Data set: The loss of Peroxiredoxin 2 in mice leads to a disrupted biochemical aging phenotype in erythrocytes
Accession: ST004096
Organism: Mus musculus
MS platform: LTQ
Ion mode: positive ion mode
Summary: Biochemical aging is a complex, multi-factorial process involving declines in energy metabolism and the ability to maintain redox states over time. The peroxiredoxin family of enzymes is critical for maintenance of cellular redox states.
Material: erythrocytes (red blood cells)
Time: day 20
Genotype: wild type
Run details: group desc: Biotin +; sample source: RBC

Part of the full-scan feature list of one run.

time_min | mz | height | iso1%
5.28 | 372.0 | 1.4e5 | 34
5.28 | 482.0 | 1.1e5 | 49
5.28 | 336.4 | 1.1e5 | -
5.28 | 756.9 | 9.9e4 | 50
5.29 | 863.0 | 2.7e5 | 56
5.29 | 290.1 | 1.1e5 | -
5.29 | 440.0 | 1.1e5 | -
5.29 | 859.0 | 4.4e5 | 54
5.29 | 441.3 | 3.2e5 | 37
5.29 | 857.5 | 2.3e5 | -
5.29 | 434.3 | 1.5e5 | -
5.29 | 854.5 | 1.3e5 | 43
5.29 | 856.4 | 1.3e5 | -
5.29 | 422.4 | 1.0e5 | -
5.30 | 419.1 | 1.2e6 | 27
5.30 | 279.0 | 8.1e5 | 17
5.30 | 434.9 | 3.4e5 | -
5.30 | 301.2 | 2.2e5 | -
5.30 | 835.0 | 1.7e5 | -
5.30 | 862.3 | 1.5e5 | -
5.30 | 338.0 | 1.5e5 | -
5.30 | 718.9 | 1.4e5 | 55
5.30 | 713.2 | 1.0e5 | -
5.30 | 834.7 | 2.5e5 | -
5.30 | 811.1 | 2.5e5 | -
5.30 | 375.3 | 2.0e5 | -
5.30 | 825.8 | 1.4e5 | -
5.30 | 826.7 | 1.4e5 | -
5.30 | 433.3 | 1.2e5 | -
5.30 | 376.1 | 1.1e5 | -
5.30 | 810.4 | 1.1e5 | -
5.30 | 829.2 | 9.4e4 | -
5.30 | 829.7 | 9.2e4 | 66
5.30 | 806.2 | 9.0e4 | -
5.31 | 274.1 | 5.8e5 | 21
5.31 | 435.9 | 3.4e5 | -
5.31 | 257.2 | 3.0e5 | -
5.31 | 853.7 | 2.4e5 | 37
5.31 | 477.9 | 2.3e5 | 35
5.31 | 399.2 | 1.9e5 | -
